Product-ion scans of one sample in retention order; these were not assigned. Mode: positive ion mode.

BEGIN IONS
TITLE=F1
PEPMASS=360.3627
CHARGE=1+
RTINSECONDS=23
234.156 155
268.303 50
339.936 57
360.361 999
END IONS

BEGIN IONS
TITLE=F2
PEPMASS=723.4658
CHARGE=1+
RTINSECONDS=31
85.103 50
199.129 161
604.015 212
703.559 98
723.463 999
END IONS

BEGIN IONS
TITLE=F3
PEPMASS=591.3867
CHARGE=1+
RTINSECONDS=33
116.074 82
452.907 271
531.881 199
591.390 999
END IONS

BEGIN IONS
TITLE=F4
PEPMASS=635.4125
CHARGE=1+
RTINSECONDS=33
199.132 241
454.894 147
635.419 999
END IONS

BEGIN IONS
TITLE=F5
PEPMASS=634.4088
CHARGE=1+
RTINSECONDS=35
289.167 268
536.875 999
574.844 466
END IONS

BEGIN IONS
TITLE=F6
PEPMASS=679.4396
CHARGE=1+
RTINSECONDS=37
635.878 90
644.275 111
679.436 999
END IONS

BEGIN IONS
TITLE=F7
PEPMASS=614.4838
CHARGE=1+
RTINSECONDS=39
71.083 106
118.095 170
227.146 206
273.165 57
525.255 81
596.933 112
597.452 311
598.456 303
614.483 999
END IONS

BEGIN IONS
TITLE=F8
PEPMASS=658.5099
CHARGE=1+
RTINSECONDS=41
73.028 273
89.058 384
133.085 237
177.110 120
289.160 196
309.198 23
385.272 45
456.705 245
459.278 153
577.347 85
578.366 51
641.491 156
642.474 277
642.588 50
658.507 999
END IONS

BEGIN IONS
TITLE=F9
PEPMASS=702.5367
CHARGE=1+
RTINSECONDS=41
72.088 56
99.115 61
131.070 146
133.085 101
504.311 113
597.451 54
685.522 96
702.533 999
END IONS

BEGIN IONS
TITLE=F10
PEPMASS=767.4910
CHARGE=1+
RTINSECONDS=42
67.054 146
89.057 47
149.021 81
199.130 279
226.146 42
529.757 58
684.676 15
767.492 999
END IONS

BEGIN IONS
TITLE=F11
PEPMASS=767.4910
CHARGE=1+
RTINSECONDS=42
67.051 40
72.043 41
89.061 66
226.144 60
353.213 23
431.235 45
670.343 39
756.107 21
767.488 999
END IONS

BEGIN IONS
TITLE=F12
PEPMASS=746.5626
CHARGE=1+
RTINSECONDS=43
71.083 33
85.101 47
85.113 16
89.058 106
131.068 51
161.114 28
177.112 79
274.192 65
288.988 17
309.189 15
315.289 26
397.240 52
634.958 35
650.444 11
685.501 19
729.535 181
730.532 39
746.562 999
END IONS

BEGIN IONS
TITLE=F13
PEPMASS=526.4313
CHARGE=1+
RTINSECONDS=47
85.101 274
113.134 128
133.084 212
164.919 117
177.106 136
205.107 96
315.286 129
327.197 415
371.159 87
395.223 116
509.404 999
526.432 337
END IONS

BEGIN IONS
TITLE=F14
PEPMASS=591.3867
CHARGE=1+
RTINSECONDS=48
98.061 230
200.137 139
269.976 158
358.971 43
472.878 55
477.018 158
556.366 48
591.387 999
END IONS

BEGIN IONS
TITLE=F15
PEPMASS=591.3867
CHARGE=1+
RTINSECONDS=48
448.950 37
512.408 128
530.878 82
532.891 99
533.940 96
591.387 999
END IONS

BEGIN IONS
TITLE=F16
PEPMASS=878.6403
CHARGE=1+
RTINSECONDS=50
71.087 409
87.042 155
89.058 743
99.114 100
133.087 999
161.117 478
177.107 266
181.068 217
265.162 178
271.258 109
611.083 170
759.447 153
760.829 79
773.556 215
861.515 33
861.608 99
862.611 107
878.640 446
END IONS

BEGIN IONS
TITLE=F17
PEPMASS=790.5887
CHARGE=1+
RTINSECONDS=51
117.090 208
315.290 40
717.462 169
773.557 82
790.592 999
END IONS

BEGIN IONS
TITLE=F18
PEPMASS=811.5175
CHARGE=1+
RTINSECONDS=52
157.085 47
199.095 180
548.361 59
630.883 41
717.592 138
811.516 999
END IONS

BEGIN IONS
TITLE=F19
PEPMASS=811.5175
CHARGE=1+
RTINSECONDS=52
134.117 44
328.200 68
507.715 103
565.971 108
640.800 74
811.515 999
END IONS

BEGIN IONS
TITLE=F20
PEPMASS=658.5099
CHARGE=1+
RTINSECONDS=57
89.059 90
133.087 240
175.095 184
545.067 179
641.398 136
641.475 156
658.506 999
END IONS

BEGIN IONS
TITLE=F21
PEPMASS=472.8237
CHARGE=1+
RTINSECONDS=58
211.142 886
463.815 999
469.335 190
END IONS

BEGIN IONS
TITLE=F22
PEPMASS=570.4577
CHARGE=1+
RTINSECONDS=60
73.064 233
133.086 340
161.118 189
227.168 88
227.201 175
227.232 45
371.226 294
396.928 176
510.408 191
512.822 111
553.434 489
554.429 230
570.453 999
END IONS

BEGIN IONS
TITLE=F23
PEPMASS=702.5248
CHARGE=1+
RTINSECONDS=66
87.044 999
89.062 797
113.059 629
406.222 132
503.311 88
542.289 135
685.503 354
END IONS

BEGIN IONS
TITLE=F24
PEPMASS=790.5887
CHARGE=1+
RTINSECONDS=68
265.159 53
773.556 49
774.437 141
790.593 999
END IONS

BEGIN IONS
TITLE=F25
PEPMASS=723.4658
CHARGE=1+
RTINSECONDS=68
510.966 38
663.922 79
683.341 336
723.469 999
END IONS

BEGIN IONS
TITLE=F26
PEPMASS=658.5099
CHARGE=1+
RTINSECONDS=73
71.084 253
161.113 73
353.221 110
590.896 147
641.473 99
658.512 999
END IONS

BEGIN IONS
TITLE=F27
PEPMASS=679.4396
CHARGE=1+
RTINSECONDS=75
594.912 36
599.059 41
661.488 94
679.440 999
END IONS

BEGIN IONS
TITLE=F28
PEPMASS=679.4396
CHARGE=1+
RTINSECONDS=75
389.125 112
431.133 46
454.892 195
521.899 49
661.491 97
679.439 999
END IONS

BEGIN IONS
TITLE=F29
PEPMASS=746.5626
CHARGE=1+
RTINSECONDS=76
187.122 79
291.239 74
309.181 151
315.290 53
588.972 121
729.531 92
730.532 123
746.564 999
END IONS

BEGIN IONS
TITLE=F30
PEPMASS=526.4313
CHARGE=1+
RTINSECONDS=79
89.061 999
239.146 232
END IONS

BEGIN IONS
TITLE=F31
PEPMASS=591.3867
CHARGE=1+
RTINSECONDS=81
313.157 102
591.390 999
END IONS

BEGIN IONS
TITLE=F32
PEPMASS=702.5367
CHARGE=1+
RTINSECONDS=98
89.058 194
113.131 196
133.086 189
309.850 138
315.289 189
373.226 179
441.270 168
442.931 99
619.184 68
682.947 79
685.456 95
685.507 588
685.569 34
686.078 64
686.508 126
702.533 999
END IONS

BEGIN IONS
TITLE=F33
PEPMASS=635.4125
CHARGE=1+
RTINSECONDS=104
87.042 209
133.085 506
339.175 413
455.924 140
459.045 202
575.198 463
635.412 999
END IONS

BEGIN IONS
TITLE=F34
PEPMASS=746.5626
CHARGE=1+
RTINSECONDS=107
73.063 155
89.058 167
132.088 95
133.088 142
226.145 43
315.283 45
729.562 38
746.561 999
END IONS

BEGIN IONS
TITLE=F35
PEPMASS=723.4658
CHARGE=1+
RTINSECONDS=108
200.138 108
519.060 113
663.759 162
723.466 999
END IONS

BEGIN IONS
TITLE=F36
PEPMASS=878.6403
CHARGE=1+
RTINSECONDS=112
121.066 76
858.831 156
861.620 41
878.638 999
END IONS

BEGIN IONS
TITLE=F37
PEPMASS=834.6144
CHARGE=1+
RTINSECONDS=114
834.238 120
834.615 999
END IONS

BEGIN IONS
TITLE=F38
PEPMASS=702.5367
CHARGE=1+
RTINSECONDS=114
85.101 129
315.214 144
559.906 109
622.400 113
685.506 100
702.535 999
END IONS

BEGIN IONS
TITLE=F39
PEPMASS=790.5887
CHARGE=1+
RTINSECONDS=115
320.893 137
708.871 38
773.565 103
774.074 38
790.586 999
END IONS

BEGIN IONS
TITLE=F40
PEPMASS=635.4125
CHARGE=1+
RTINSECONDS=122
149.095 111
474.303 77
537.303 45
635.415 999
END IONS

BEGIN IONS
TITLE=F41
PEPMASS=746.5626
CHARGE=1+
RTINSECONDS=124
89.058 67
177.111 119
610.727 68
685.500 63
728.167 49
729.531 117
730.541 67
746.561 999
END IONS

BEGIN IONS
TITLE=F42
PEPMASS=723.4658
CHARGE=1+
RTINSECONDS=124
240.152 50
402.203 244
723.461 999
END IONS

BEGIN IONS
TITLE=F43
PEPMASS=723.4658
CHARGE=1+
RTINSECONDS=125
714.437 145
723.464 999
END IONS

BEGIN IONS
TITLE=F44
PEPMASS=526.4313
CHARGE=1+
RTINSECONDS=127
87.042 407
89.058 210
111.113 222
133.085 471
177.106 57
271.150 99
327.204 111
328.208 74
495.380 53
509.402 999
510.404 176
526.429 369
END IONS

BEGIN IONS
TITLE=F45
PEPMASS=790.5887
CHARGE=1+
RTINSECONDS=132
69.067 116
89.062 999
99.117 434
115.075 352
117.088 160
133.086 738
177.109 175
199.130 129
219.113 89
309.197 49
591.360 128
773.562 707
774.566 101
780.484 121
790.585 800
END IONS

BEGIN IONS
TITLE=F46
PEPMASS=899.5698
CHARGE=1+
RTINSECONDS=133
109.028 74
761.347 35
852.695 130
899.571 999
END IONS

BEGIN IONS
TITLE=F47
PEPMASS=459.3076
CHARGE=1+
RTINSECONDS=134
71.087 704
99.042 287
105.994 381
133.090 174
334.912 270
459.310 999
END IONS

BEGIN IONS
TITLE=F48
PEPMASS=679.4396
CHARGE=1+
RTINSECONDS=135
132.077 111
262.126 120
381.233 26
598.946 63
650.336 34
679.437 999
END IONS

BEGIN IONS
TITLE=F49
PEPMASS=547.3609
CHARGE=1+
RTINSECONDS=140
89.059 258
221.139 42
547.359 999
END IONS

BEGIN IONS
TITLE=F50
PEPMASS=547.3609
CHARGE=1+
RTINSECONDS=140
71.084 86
285.143 20
447.246 66
467.311 60
511.298 35
547.359 999
END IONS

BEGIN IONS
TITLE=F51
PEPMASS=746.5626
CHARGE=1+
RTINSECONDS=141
71.084 38
85.101 34
87.043 15
89.058 122
101.059 14
133.086 55
160.012 13
177.110 30
265.163 25
327.201 12
447.365 15
476.232 18
491.386 44
580.967 13
585.108 17
729.539 101
730.543 33
746.561 999
END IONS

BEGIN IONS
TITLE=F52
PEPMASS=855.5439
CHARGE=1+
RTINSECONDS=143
117.043 57
177.111 22
337.180 25
678.441 16
738.575 75
755.470 16
851.845 70
855.545 999
END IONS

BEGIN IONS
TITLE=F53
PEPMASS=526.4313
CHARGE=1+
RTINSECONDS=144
71.084 294
89.061 510
113.133 72
133.085 352
151.095 41
177.112 94
239.150 110
297.227 89
309.277 48
327.203 202
421.352 35
425.112 103
447.292 69
509.404 999
510.408 101
526.433 162
END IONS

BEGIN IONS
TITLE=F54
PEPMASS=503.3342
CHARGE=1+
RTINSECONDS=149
71.085 135
79.054 85
111.117 135
142.071 132
195.122 112
245.112 74
257.246 123
503.334 999
END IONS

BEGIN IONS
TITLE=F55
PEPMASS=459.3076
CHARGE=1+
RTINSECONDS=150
133.085 24
189.122 41
195.126 26
359.184 43
363.308 118
459.308 999
END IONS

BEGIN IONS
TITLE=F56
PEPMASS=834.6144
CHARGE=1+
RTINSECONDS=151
71.084 29
89.059 27
117.091 16
133.085 47
143.069 19
161.119 18
177.111 12
183.210 26
221.137 23
271.260 16
285.054 29
309.197 12
315.290 12
319.171 20
774.196 15
817.586 163
818.592 36
834.615 999
END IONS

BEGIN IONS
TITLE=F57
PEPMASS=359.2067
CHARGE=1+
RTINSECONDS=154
73.045 112
77.041 149
81.033 999
111.041 205
167.068 295
268.298 173
359.206 859
END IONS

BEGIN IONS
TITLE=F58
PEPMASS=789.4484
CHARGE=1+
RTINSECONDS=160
85.029 184
97.028 141
117.090 170
143.068 233
167.070 432
185.081 312
201.110 231
207.100 306
213.111 139
243.118 263
301.164 859
359.207 999
360.210 246
395.227 855
417.252 149
453.270 562
454.275 137
773.562 312
END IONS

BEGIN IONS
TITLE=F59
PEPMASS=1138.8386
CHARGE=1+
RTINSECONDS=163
101.059 189
101.094 72
115.073 151
117.091 300
117.923 51
118.090 96
233.174 140
291.216 175
301.156 75
349.260 55
523.370 57
541.395 137
581.424 75
597.786 273
657.480 33
1122.803 94
1138.840 999
END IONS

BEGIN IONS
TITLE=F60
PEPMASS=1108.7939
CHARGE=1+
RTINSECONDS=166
87.044 999
117.088 49
145.087 73
233.171 32
261.167 55
1108.792 658
END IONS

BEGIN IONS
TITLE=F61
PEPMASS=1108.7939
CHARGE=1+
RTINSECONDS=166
87.044 235
117.090 26
203.119 32
217.182 18
233.171 17
291.209 16
319.216 23
395.258 17
453.840 10
746.938 16
832.615 19
1048.850 34
1091.627 7
1092.765 14
1108.792 999
END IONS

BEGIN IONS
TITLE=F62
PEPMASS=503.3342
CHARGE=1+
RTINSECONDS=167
95.086 85
109.099 107
133.087 82
135.079 78
207.778 40
380.167 22
442.258 44
503.333 999
END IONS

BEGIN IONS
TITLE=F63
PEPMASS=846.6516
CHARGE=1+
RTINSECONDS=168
60.051 252
101.095 162
115.111 480
117.092 301
139.073 108
147.126 142
167.071 165
173.153 249
174.149 149
175.130 187
189.144 104
225.112 267
231.193 127
253.142 113
359.205 194
637.339 110
650.832 127
846.644 999
END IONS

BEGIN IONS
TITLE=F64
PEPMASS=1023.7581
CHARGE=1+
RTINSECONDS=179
60.051 46
88.046 20
99.080 58
117.090 42
175.133 31
231.155 23
233.174 39
309.228 52
349.258 13
407.298 101
408.295 38
465.340 27
683.885 61
774.572 22
894.842 13
975.595 19
1007.734 17
1023.760 999
END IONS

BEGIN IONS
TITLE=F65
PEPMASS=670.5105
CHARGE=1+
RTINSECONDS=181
71.085 67
73.064 58
89.058 166
159.136 148
177.108 63
258.162 118
265.157 47
283.263 999
284.270 139
324.211 91
415.335 62
426.292 70
429.262 53
521.280 48
631.942 97
653.485 243
654.482 65
670.511 885
END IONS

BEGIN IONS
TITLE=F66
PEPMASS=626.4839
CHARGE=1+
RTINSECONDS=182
60.052 48
87.045 113
99.079 49
133.087 131
175.095 155
177.114 82
243.159 55
265.164 39
283.264 999
284.268 113
291.198 67
422.252 51
477.376 86
489.309 48
559.415 64
609.457 387
610.464 114
626.481 770
END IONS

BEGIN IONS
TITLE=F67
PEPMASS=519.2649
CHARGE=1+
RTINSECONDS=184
87.046 46
89.061 168
89.082 10
184.075 51
191.141 41
210.095 26
225.056 69
307.266 82
308.274 29
363.180 32
433.154 68
434.155 54
447.337 23
449.181 59
519.265 999
END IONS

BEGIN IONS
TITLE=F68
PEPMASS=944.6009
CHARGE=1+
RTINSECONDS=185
87.043 106
117.091 70
135.079 72
137.105 41
177.110 32
191.104 29
221.140 43
259.154 26
298.269 30
353.221 47
366.280 46
607.363 34
613.745 46
614.748 78
623.301 30
778.398 21
864.622 27
944.599 999
END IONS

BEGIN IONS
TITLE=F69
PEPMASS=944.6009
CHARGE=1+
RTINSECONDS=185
133.084 30
157.123 51
177.108 35
209.104 31
221.139 35
223.150 26
225.145 16
302.169 17
389.694 29
493.258 40
703.368 46
778.426 39
827.926 16
850.458 21
863.037 25
867.575 14
928.569 29
944.598 999
END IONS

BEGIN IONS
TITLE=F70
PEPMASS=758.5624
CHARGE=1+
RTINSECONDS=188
73.064 61
85.104 82
87.042 59
89.059 414
101.095 88
117.088 85
127.075 93
133.086 53
159.099 80
177.110 101
243.147 134
283.264 999
305.243 60
309.276 77
372.296 78
428.284 50
741.459 52
758.555 109
END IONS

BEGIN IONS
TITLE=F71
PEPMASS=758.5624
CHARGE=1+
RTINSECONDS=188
89.059 237
131.106 62
134.088 49
142.054 101
143.055 46
283.264 487
284.263 47
285.169 83
291.212 64
296.191 48
331.702 82
415.338 59
433.269 59
551.363 85
586.853 85
741.546 68
741.581 56
758.563 999
END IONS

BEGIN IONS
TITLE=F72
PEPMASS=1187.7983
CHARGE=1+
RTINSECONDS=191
73.064 352
87.042 138
89.058 260
101.058 176
116.071 147
117.091 253
133.085 999
134.087 276
177.111 69
315.290 96
339.230 56
617.380 59
634.425 63
724.401 115
841.504 388
843.409 114
945.422 183
1170.797 277
END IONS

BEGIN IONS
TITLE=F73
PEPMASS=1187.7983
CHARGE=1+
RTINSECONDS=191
95.048 999
133.084 270
811.168 536
817.495 330
1021.773 803
1127.768 524
1169.599 665
1170.787 407
END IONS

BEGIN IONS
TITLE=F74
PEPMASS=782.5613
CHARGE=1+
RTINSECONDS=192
73.027 54
87.041 57
89.059 168
115.073 96
117.053 41
175.127 42
191.127 110
192.130 37
233.173 62
307.263 191
327.250 41
371.773 50
407.296 30
408.262 108
545.364 67
747.464 38
765.534 160
782.558 999
END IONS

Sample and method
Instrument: 6560 Q-TOF LC/MS
Study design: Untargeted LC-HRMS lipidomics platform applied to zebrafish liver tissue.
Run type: pooled QC
Study: Lipidomics of zebrafish liver tissues
Repository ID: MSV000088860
